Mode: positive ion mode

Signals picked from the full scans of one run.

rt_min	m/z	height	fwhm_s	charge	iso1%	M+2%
13.70	493.134	2.4e1	5	-	-	-
13.70	165.986	1.8e1	6	-	-	-
13.71	143.964	4.5e1	4	-	-	-
13.71	673.394	1.4e1	4	-	-	-
13.72	435.229	3.8e1	21	1	32	-
13.72	155.009	1.6e1	4	-	-	-
13.74	457.203	5.1e1	5	-	-	-
13.74	110.020	1.6e1	4	-	-	-
13.75	493.125	1.8e1	8	-	-	-
13.76	112.522	3.0e1	37	-	-	-
13.77	376.298	3.4e1	5	-	-	-
13.78	747.371	2.8e1	6	-	-	-
13.78	338.253	1.9e1	4	-	-	-
13.78	546.331	2.5e1	5	-	-	-
13.79	526.364	3.0e1	4	-	-	-
13.80	140.999	3.8e1	9	-	-	-
13.81	143.961	5.6e1	9	-	-	-
13.84	457.211	4.5e1	5	-	-	-
13.84	142.992	1.5e1	2	-	-	-
13.85	182.964	3.1e1	8	-	-	-
13.85	110.020	2.4e1	4	-	-	-
13.85	408.343	2.4e1	3	-	-	-
13.86	341.253	2.0e1	4	-	-	-
13.86	545.346	1.7e1	2	-	-	-
13.87	223.985	1.7e1	3	-	-	-
13.88	145.955	2.9e1	9	-	-	-
13.88	101.074	1.9e1	15	-	-	-
13.88	165.987	1.9e1	4	-	-	-
13.88	691.362	1.4e1	5	-	-	-
13.89	491.146	2.9e1	4	-	-	-
13.89	284.909	1.6e1	3	-	-	-
13.92	245.882	2.1e1	5	-	-	-
13.92	418.208	2.1e1	4	-	-	-
13.94	110.024	1.8e1	7	-	-	-
13.94	465.231	1.4e1	6	-	-	-
13.95	111.524	5.5e1	110	-	-	-
13.95	182.964	3.4e1	5	-	-	-
13.95	115.969	3.0e1	8	-	-	-
13.95	241.878	1.8e1	9	-	-	-
13.96	243.881	3.8e1	12	-	-	-
13.97	140.996	4.7e1	12	-	-	-
13.97	186.976	4.1e1	6	-	-	-
13.98	158.958	1.9e1	3	-	-	-
13.99	633.369	7.2e1	4	-	-	-
13.99	317.197	2.2e1	2	-	-	-
13.99	223.985	2.1e1	6	-	-	-
13.99	617.379	8.6e1	3	-	-	-
13.99	615.361	5.9e1	3	-	-	-
14.00	184.983	7.5e1	11	-	-	-
14.01	352.302	3.4e1	3	-	-	-
14.03	143.964	6.5e1	13	-	-	-
14.03	101.511	1.7e1	3	-	-	-
14.04	144.986	1.5e1	4	-	-	-
14.05	446.099	3.0e1	3	-	-	-
14.05	463.102	1.6e1	4	-	-	-
14.06	338.259	4.0e1	5	-	-	-
14.06	457.213	2.4e1	7	-	-	-
14.06	245.877	2.1e1	11	-	-	-
14.06	110.023	1.6e1	12	-	-	-
14.07	245.218	4.6e1	4	-	-	-
14.07	486.089	4.6e1	3	-	-	-
14.08	100.015	1.8e1	11	-	-	-
14.10	141.986	3.9e1	15	-	-	-
14.10	186.977	3.2e1	7	-	-	-
14.11	457.202	2.3e1	5	-	-	-
14.11	418.225	1.6e1	4	-	-	-
14.12	616.368	2.8e1	2	-	-	-
14.12	397.357	2.2e1	5	-	-	-
14.12	245.872	1.9e1	8	-	-	-
14.13	101.075	3.1e1	7	-	-	-
14.13	617.385	2.8e1	4	-	-	-
14.13	223.986	2.0e1	6	-	-	-
14.14	600.378	7.0e1	4	-	-	-
14.14	339.131	4.8e1	3	-	-	-
14.14	418.225	1.6e1	4	-	-	-
14.15	435.048	4.3e1	3	-	-	-
14.15	109.105	3.5e1	4	-	-	-
14.15	195.135	2.5e1	3	-	-	-
14.15	137.133	2.3e1	4	-	-	-
14.15	209.147	2.1e1	4	-	-	-
14.15	123.117	2.0e1	4	-	-	-
14.15	227.045	1.7e1	4	-	-	-
14.15	437.042	1.5e1	3	-	-	-
14.16	618.372	2.5e1	3	-	-	-
14.16	110.020	1.5e1	6	-	-	-
14.18	100.017	1.7e1	9	-	-	-
14.21	757.463	7.6e1	3	1	44	-
14.21	115.969	2.5e1	21	-	-	-
14.21	868.254	2.4e1	5	-	-	-
14.21	142.993	1.7e1	5	-	-	-
14.21	741.366	7.7e1	3	-	-	-
14.21	767.335	6.3e1	6	-	-	-
14.21	806.326	5.7e1	4	-	-	-
14.21	749.370	3.7e1	4	-	-	-
14.21	487.321	2.8e1	5	-	-	-
14.21	770.345	2.3e1	2	-	-	-
14.21	718.347	1.7e1	4	-	-	-
14.21	554.524	1.5e1	5	-	-	-
14.22	707.349	7.8e1	4	1	39	-
14.22	498.277	7.2e1	5	-	-	-
14.22	736.392	7.1e1	4	-	-	-
14.22	743.444	6.4e1	3	-	-	-
14.22	667.339	6.1e1	7	-	-	-
14.22	627.295	5.9e1	6	-	-	-
14.22	336.249	5.2e1	3	-	-	-
14.22	717.359	3.0e1	5	-	-	-
14.22	489.313	2.1e1	5	-	-	-
14.22	241.887	1.7e1	6	-	-	-
14.23	651.373	1.5e1	7	-	-	-
14.24	425.259	2.5e1	5	-	-	-
14.24	186.979	2.3e1	6	-	-	-
14.27	100.514	5.0e1	6	-	-	-
14.27	101.079	2.2e1	5	-	-	-
14.27	271.180	7.3e1	5	-	-	-
14.27	713.415	6.0e1	4	-	-	-
14.27	1193.630	4.4e1	3	1	84	-
14.27	814.326	3.5e1	3	-	-	-
14.27	626.791	2.9e1	4	-	-	-
14.27	806.319	2.8e1	4	-	-	-
14.27	145.957	2.4e1	12	-	-	-
14.27	223.981	1.9e1	2	-	-	-
14.27	1215.601	1.9e1	5	-	-	-
14.28	625.283	8.4e1	7	2	76	-
14.28	433.218	5.9e1	5	-	-	-
14.28	1249.539	4.9e1	4	-	-	-
14.28	769.326	3.2e1	3	-	-	-
14.28	758.436	2.2e1	4	-	-	-
14.29	581.364	8.5e1	4	-	-	-
14.29	264.235	6.6e1	4	-	-	-
14.29	377.248	6.4e1	3	-	-	-
14.29	597.364	5.2e1	4	-	-	-
14.29	411.188	4.9e1	2	-	-	-
14.29	246.218	2.5e1	4	-	-	-
14.29	674.363	2.5e1	6	-	-	-
14.30	573.358	7.8e1	4	-	-	-
14.30	893.389	7.6e1	3	1	71	79
14.30	317.199	5.0e1	4	-	-	-
14.30	598.354	4.7e1	4	-	-	-
14.31	655.359	4.4e1	3	-	-	-
14.31	582.357	4.2e1	4	-	-	-
14.31	574.343	3.7e1	3	-	-	-
14.31	649.356	2.7e1	4	-	-	-
14.31	660.414	2.6e1	4	-	-	-
14.31	640.382	1.8e1	4	-	-	-
14.32	184.985	6.8e1	10	-	-	-
14.32	143.963	5.2e1	11	-	-	-
14.32	618.556	1.5e1	4	-	-	-
14.32	543.143	2.3e1	7	-	-	-
14.32	469.099	1.5e1	3	-	-	-
14.33	449.226	5.9e1	5	-	-	-
14.33	302.960	3.4e1	3	-	-	-
14.34	355.052	6.0e1	5	-	-	-
14.34	140.999	3.9e1	11	-	-	-
14.34	291.594	2.7e1	4	-	-	-
14.34	781.244	1.6e1	5	-	-	-
14.35	507.231	3.4e1	5	-	-	-
14.35	613.177	1.9e1	4	-	-	-
14.37	182.965	2.8e1	4	-	-	-
14.37	778.472	1.9e1	3	-	-	-
14.38	639.071	5.3e1	6	1	33	-
14.38	527.203	3.2e1	6	-	-	-
14.38	243.881	2.9e1	11	-	-	-
14.38	543.153	2.8e1	6	-	-	-
14.38	313.896	1.6e1	3	-	-	-
14.38	101.513	1.6e1	3	-	-	-
14.39	145.956	2.4e1	5	-	-	-
14.39	1009.413	2.2e1	5	-	-	-
14.39	291.103	1.9e1	4	-	-	-
14.39	524.487	1.5e1	3	-	-	-
14.39	566.502	1.4e1	4	-	-	-
14.40	780.260	3.1e1	12	-	-	-
14.40	182.962	2.4e1	4	-	-	-
14.40	827.417	2.2e1	5	-	-	-
14.41	270.586	6.7e1	4	-	-	-
14.41	302.965	4.1e1	4	-	-	-
14.41	493.180	2.6e1	11	-	-	-
14.41	687.074	1.9e1	3	-	-	-
14.42	537.160	5.8e1	17	-	-	-
14.42	685.074	3.0e1	7	-	-	-
14.42	269.088	2.6e1	19	-	-	-
14.43	165.990	1.6e1	4	-	-	-
14.43	290.598	8.3e1	19	-	-	-
14.43	536.155	3.7e1	4	-	-	-
14.43	513.187	2.0e1	4	-	-	-
14.43	787.460	1.9e1	4	-	-	-
14.43	732.384	1.6e1	4	-	-	-
14.44	639.082	6.0e1	4	-	-	-
14.44	578.154	5.3e1	12	-	-	-
14.44	184.987	5.0e1	7	-	-	-
14.44	417.220	3.0e1	3	-	-	-
14.44	1043.346	3.0e1	6	-	-	-
14.44	223.986	2.1e1	4	-	-	-
14.44	1020.393	2.1e1	4	-	-	-
14.45	947.443	8.1e1	11	-	-	-
14.45	1023.364	7.7e1	15	-	-	-
14.45	512.198	5.4e1	8	-	-	-
14.45	1503.568	3.7e1	4	-	-	-
14.45	1019.360	3.6e1	9	-	-	-
14.45	272.090	3.2e1	6	-	-	-
14.45	501.186	2.1e1	3	-	-	-
